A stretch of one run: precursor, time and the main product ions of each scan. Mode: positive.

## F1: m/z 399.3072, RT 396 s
85.0257: 94
86.0306: 28
117.9607: 32
135.1164: 45
144.1007: 26
161.1268: 32
181.0221: 23
197.0587: 32
199.0800: 26
215.0151: 32
232.0644: 28
239.2376: 39
259.1088: 34
269.1543: 56
281.1765: 31
291.0650: 28
295.1942: 75
312.2471: 29
313.2033: 48
315.2664: 28
325.9884: 31
331.1688: 31
337.2594: 34
340.3572: 38
341.2332: 45
341.2657: 56
342.2719: 110
346.2298: 29
348.6806: 35
358.8903: 28
360.8842: 34
363.2505: 26
368.0130: 51
382.3576: 42
385.0511: 37
399.3042: 999

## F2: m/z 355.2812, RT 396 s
89.0391: 47
100.0196: 51
111.0681: 80
123.1004: 49
123.1160: 39
136.0687: 39
136.9200: 47
163.1130: 59
172.0868: 55
200.0442: 39
241.1850: 47
250.8889: 47
252.0617: 59
263.2396: 33
278.1430: 37
305.1824: 69
312.9545: 35
313.2867: 82
314.9261: 51
317.1912: 39
318.9221: 41
331.3148: 49
331.7227: 51
333.0811: 55
349.3120: 47
355.2775: 999

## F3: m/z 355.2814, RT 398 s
77.0072: 61
95.0842: 90
99.0629: 55
129.0570: 50
133.1045: 53
145.1052: 44
149.1355: 50
177.9558: 55
185.0571: 37
192.9583: 48
192.9796: 42
204.9971: 53
210.9647: 79
235.2395: 42
239.1827: 42
240.1308: 66
245.1931: 40
248.1783: 57
264.7114: 53
283.1350: 48
306.8443: 42
308.3076: 64
331.3046: 116
333.2491: 35
350.3129: 46
353.1648: 42
353.2821: 59
353.3434: 55
355.2807: 999

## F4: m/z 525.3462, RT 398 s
88.0379: 35
104.1134: 39
106.0467: 52
128.0720: 34
140.0738: 49
142.0298: 56
145.0981: 30
155.0090: 129
159.1391: 48
184.0717: 121
186.0771: 65
186.1151: 42
215.1535: 57
225.8804: 32
250.2120: 34
251.2252: 31
260.0569: 40
267.2716: 91
314.9393: 38
319.2615: 31
327.2010: 32
339.2718: 32
340.2936: 31
341.2999: 314
342.3097: 101
445.2930: 31
455.3151: 31
465.2401: 48
475.0016: 40
495.2497: 38
505.2654: 40
509.4054: 83
522.3464: 108
522.8520: 39
523.3441: 90
525.3456: 999

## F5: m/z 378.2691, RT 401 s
80.9467: 153
130.9192: 167
137.0655: 180
149.0567: 229
175.1424: 194
201.0637: 194
206.0465: 167
208.0477: 194
210.9012: 132
218.0735: 208
235.8862: 215
258.0172: 215
259.0349: 146
263.0776: 132
263.2409: 132
264.2802: 139
269.2187: 132
279.0958: 153
292.2275: 194
302.6828: 264
327.0855: 187
334.1034: 111
341.1917: 229
355.2107: 125
359.3288: 201
361.1685: 160
363.9807: 132
376.1253: 236
376.2756: 271
378.2677: 999

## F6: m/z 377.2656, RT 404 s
86.0960: 70
89.0624: 68
105.0018: 79
111.8676: 89
125.0953: 62
127.1456: 70
133.0853: 95
137.0577: 62
149.0555: 65
163.1501: 51
195.1236: 190
196.1240: 79
210.9299: 49
293.0803: 46
319.1433: 46
332.9741: 43
335.1853: 65
343.3070: 60
358.2754: 57
359.3354: 49
368.2509: 81
377.2638: 999

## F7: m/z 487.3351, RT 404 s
88.0391: 537
105.0706: 333
121.1025: 407
157.1251: 481
158.0438: 389
162.1109: 888
176.9917: 444
184.0729: 463
190.0286: 703
239.2368: 500
283.0545: 389
297.1077: 629
299.2554: 703
300.1516: 592
303.1412: 352
313.2730: 907
315.2848: 666
335.1691: 333
339.1102: 444
343.3119: 463
345.2488: 333
354.6748: 555
360.1096: 555
363.2917: 444
370.9033: 592
377.2695: 389
395.6729: 407
426.1843: 425
429.2595: 352
432.2039: 444
443.1515: 352
443.2503: 999
445.2625: 352
447.2419: 444
452.3658: 370
484.3378: 407

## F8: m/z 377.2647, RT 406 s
83.0837: 25
89.0586: 57
98.9763: 35
109.1026: 30
121.0641: 44
133.0857: 51
151.1521: 43
177.1185: 53
195.1176: 139
196.1287: 30
197.1230: 25
228.9764: 30
237.2249: 23
243.1488: 22
260.8472: 30
309.0168: 40
313.0172: 25
315.2921: 42
329.9588: 33
342.2158: 33
343.1604: 55
359.2167: 29
359.2468: 51
359.3411: 38
371.2134: 23
375.2094: 35
377.2624: 999

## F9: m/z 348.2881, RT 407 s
81.0683: 55
97.0556: 61
151.0936: 77
179.0565: 55
191.1861: 108
194.9550: 58
210.9767: 52
251.2390: 52
285.0971: 68
285.1745: 65
303.1844: 92
331.2662: 68
332.1273: 49
348.2849: 999

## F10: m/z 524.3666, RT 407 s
86.0950: 46
88.0349: 50
104.1038: 61
106.0148: 63
142.0321: 65
155.0065: 46
170.1615: 52
177.1129: 44
184.0744: 999
185.0720: 176
186.0799: 50
195.0161: 50
197.9308: 52
227.1364: 57
248.1680: 54
256.1583: 50
327.1992: 50
339.2914: 122
340.2952: 70
341.3058: 346
342.3056: 113
343.1397: 44
343.3072: 46
359.6941: 59
374.1508: 50
430.1559: 165
467.2766: 50
471.2072: 50
506.2300: 48
521.2770: 81
521.3951: 57
522.2682: 98
522.3043: 52
522.3610: 115
522.5964: 70
524.3633: 374

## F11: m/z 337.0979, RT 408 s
93.0642: 826
98.9763: 654
150.1000: 792
156.0168: 551
163.0106: 689
171.0157: 999
177.0850: 826
234.9335: 930
239.0632: 826
264.2397: 930
296.1477: 654
301.1012: 999
303.1907: 585
335.2990: 723

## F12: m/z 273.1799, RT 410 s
87.0453: 26
88.0442: 23
110.1050: 26
111.1171: 21
123.1210: 33
124.1187: 27
130.0896: 24
133.1014: 25
140.9128: 24
175.1502: 23
177.1437: 21
212.2068: 20
214.1292: 20
230.2005: 29
230.2207: 59
231.2272: 17
245.1003: 17
247.2304: 20
248.2257: 28
249.2314: 31
271.3230: 49
273.1790: 999

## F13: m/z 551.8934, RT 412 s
85.0279: 411
113.9871: 568
117.0915: 705
118.0936: 431
130.0808: 490
144.0810: 490
161.0801: 529
161.1345: 509
175.1317: 450
192.9695: 411
199.1336: 725
200.0104: 450
205.1008: 627
221.1287: 627
233.1617: 881
262.9237: 431
263.9666: 744
267.0707: 529
267.2849: 431
273.1958: 999
304.1865: 470
331.2246: 529
333.1994: 411
359.1690: 450
382.3365: 744
383.1741: 431
431.3113: 470
517.8633: 490
532.3131: 411
536.3434: 411
548.3035: 411
550.2547: 411

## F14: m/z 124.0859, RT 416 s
84.9579: 45
107.0589: 56
116.9712: 63
124.0870: 999

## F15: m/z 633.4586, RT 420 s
145.0843: 62
175.9884: 69
188.0277: 84
206.0786: 47
233.0736: 72
255.0914: 52
284.2427: 59
286.9615: 57
298.0655: 42
299.1941: 89
300.8500: 52
300.9040: 62
328.2307: 62
346.2819: 59
347.2253: 49
349.0889: 47
367.1914: 49
385.2085: 42
407.1712: 47
422.7134: 40
424.2309: 49
436.1772: 59
477.8525: 87
493.3256: 54
494.4918: 101
495.5867: 57
502.8635: 45
518.3199: 40
527.2551: 47
530.7558: 54
551.1135: 40
554.8942: 84
577.5956: 42
631.3762: 82
633.4617: 999

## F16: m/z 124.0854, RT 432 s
83.0643: 46
84.0458: 76
99.9475: 68
124.0888: 999

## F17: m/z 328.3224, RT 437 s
85.1062: 93
109.1075: 80
111.1174: 66
135.1144: 35
136.0851: 46
142.1644: 53
151.1442: 53
170.1131: 71
177.1642: 55
179.1612: 49
208.1780: 40
211.9754: 53
253.0869: 75
288.0529: 55
301.1666: 46
303.6721: 66
303.9762: 46
304.7320: 55
310.3115: 38
311.2893: 108
326.3698: 42
328.3247: 999

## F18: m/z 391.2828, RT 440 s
103.0752: 59
158.9555: 78
170.9907: 40
178.1277: 40
184.0702: 50
210.9936: 66
229.1225: 83
249.1079: 68
264.9733: 54
284.2638: 38
299.1531: 47
307.2611: 52
311.1630: 59
319.8515: 40
324.0668: 50
348.7062: 87
349.1167: 38
363.3188: 52
366.1776: 83
391.2814: 999

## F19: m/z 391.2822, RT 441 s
79.0540: 43
90.9791: 48
115.9655: 39
131.0017: 63
189.1620: 39
193.0314: 30
207.1450: 46
217.9217: 39
223.0695: 54
229.0057: 35
237.1179: 35
288.0764: 39
303.2310: 59
323.0439: 32
332.9666: 33
348.9740: 50
371.2769: 37
389.2069: 32
389.2375: 76
391.2804: 999

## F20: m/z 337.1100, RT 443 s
80.9453: 657
85.1010: 578
90.9723: 999
183.1002: 605
197.0977: 552
211.0191: 657
255.1172: 894
285.0192: 578
293.1489: 631
297.1405: 552
307.1707: 788
311.0613: 683
323.1618: 736
335.1716: 500

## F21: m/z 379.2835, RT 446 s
80.9418: 101
118.0850: 134
128.9515: 46
133.0832: 68
136.9965: 44
159.1156: 49
169.0307: 55
176.0728: 71
177.1177: 52
184.0732: 52
191.0127: 55
277.0941: 60
277.1930: 139
313.1921: 46
331.2196: 145
336.3413: 46
339.1875: 106
357.0034: 60
357.1713: 49
358.7636: 57
359.2795: 93
361.2584: 55
364.7346: 55
377.0340: 71
377.7384: 63
379.2844: 999

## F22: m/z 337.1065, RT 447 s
157.1015: 30
181.0744: 24
220.1329: 34
236.0847: 23
240.2421: 25
254.8661: 36
266.2452: 23
267.1120: 24
268.1903: 32
277.1396: 49
285.0855: 32
295.1889: 24
313.1455: 20
317.1350: 23
331.2192: 112
337.1045: 999

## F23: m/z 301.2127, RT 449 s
85.0633: 64
87.9816: 52
89.0602: 50
102.0624: 48
123.1183: 34
133.1007: 40
140.1115: 52
152.0927: 60
162.9089: 46
221.2255: 52
222.2294: 44
242.0606: 42
243.1172: 54
245.2086: 54
258.2492: 304
259.2518: 117
276.2247: 38
276.2504: 95
278.2633: 46
281.1621: 40
283.2844: 34
284.2233: 44
285.2232: 40
299.1254: 34
299.1487: 52
299.2178: 32
301.2109: 999

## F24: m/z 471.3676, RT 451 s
101.0735: 89
123.0358: 66
136.0805: 61
137.1318: 43
169.9967: 64
198.9683: 69
202.9659: 56
205.1184: 59
263.0884: 56
270.9842: 105
278.2461: 48
308.3000: 46
363.1617: 92
381.4222: 46
389.2456: 66
429.2758: 48
433.2470: 48
452.0338: 48
455.2997: 74
468.3974: 66
468.4376: 66
469.3192: 41
469.7538: 41
471.3699: 999

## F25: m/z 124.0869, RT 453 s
107.0630: 44
124.0872: 999

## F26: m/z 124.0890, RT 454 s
83.0601: 22
102.9505: 16
115.9658: 16
116.9726: 22
124.0872: 999

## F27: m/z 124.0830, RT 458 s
83.0554: 84
124.0863: 999

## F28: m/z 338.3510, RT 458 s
80.9551: 699
85.1029: 999
111.1168: 285
115.0724: 257
139.1119: 328
172.0875: 271
203.1059: 271
211.0886: 385
218.8663: 285
221.0798: 285
227.0584: 243
242.8587: 271
271.1028: 400
280.1184: 371
321.3153: 285
324.6885: 500
336.2271: 271

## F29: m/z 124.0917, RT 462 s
83.0577: 35
124.0879: 999

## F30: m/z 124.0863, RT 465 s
84.0428: 28
124.0871: 999

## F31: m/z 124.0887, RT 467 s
97.0003: 19
106.0758: 33
115.9577: 36
116.9216: 51
124.0868: 999

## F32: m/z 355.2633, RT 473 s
75.0256: 41
77.0063: 143
94.0403: 45
99.0641: 38
117.0715: 76
118.0341: 41
119.0838: 69
120.0938: 48
121.1039: 72
146.1100: 38
169.1020: 43
171.1217: 38
184.0946: 45
184.1139: 38
186.1067: 50
191.1461: 53
194.1232: 38
211.1526: 79
213.1694: 67
215.1803: 38
216.9241: 43
229.1619: 103
239.1807: 69
245.1585: 45
251.1313: 45
285.1775: 46
295.1100: 50
299.2039: 55
301.2104: 72
313.2854: 64
314.2898: 84
325.2148: 60
330.9147: 53
331.3014: 359
349.3192: 46
355.2600: 999

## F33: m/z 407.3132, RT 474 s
126.0110: 88
168.0375: 54
171.0148: 71
181.0449: 64
184.0703: 68
184.8859: 61
208.8788: 169
211.0358: 81
219.8773: 61
242.2798: 58
262.2290: 71
264.2658: 61
281.8321: 54
329.2775: 142
350.9773: 54
360.3222: 119
405.1553: 129
407.3161: 999

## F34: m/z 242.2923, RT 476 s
167.0524: 400
184.9777: 510
202.9079: 999
224.0276: 510
226.8880: 377
233.8972: 844

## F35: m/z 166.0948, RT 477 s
81.0424: 104
84.0265: 70
107.9995: 88
120.0839: 52
123.0926: 61
124.0868: 673
125.0823: 289
143.9766: 79
147.0921: 67
166.0983: 999

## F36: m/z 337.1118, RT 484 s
80.9351: 856
138.0894: 714
163.1203: 571
168.0712: 927
179.0937: 999
221.0612: 749
224.8852: 749
270.9367: 749
290.1734: 892
311.2376: 571

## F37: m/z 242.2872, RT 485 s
85.0993: 58
123.1147: 89
165.0925: 97
217.0717: 42
233.9030: 58
242.2836: 999

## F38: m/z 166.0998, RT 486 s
80.9462: 60
124.0861: 999
149.0289: 64
149.0889: 54
151.0130: 92
166.0979: 722

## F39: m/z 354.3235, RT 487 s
75.0284: 144
79.0203: 92
95.0164: 137
105.0723: 79
113.0800: 123
117.0756: 168
118.0300: 96
123.0891: 113
131.0873: 185
133.9559: 89
142.1198: 79
168.1132: 79
181.1544: 72
184.0725: 55
230.1336: 120
264.2557: 55
294.8619: 86
295.2825: 62
310.3284: 106
313.2796: 144
314.2992: 55
331.3054: 999
332.3268: 75
337.1776: 58
338.3369: 92
349.3068: 120

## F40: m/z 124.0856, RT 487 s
80.0484: 11
83.0587: 26
84.0458: 14
84.0613: 13
116.9762: 18
124.0867: 999

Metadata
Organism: Homo sapiens
Mass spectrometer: impact
Run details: time: day 6; method: C18 reverse phase, ESI positive, Maxis Impact HD; extract: ethanol-water (9:1); material: feces; clinical group: healthy
Dataset: Malawi Legume Study
Tags: Stool, metabolomics
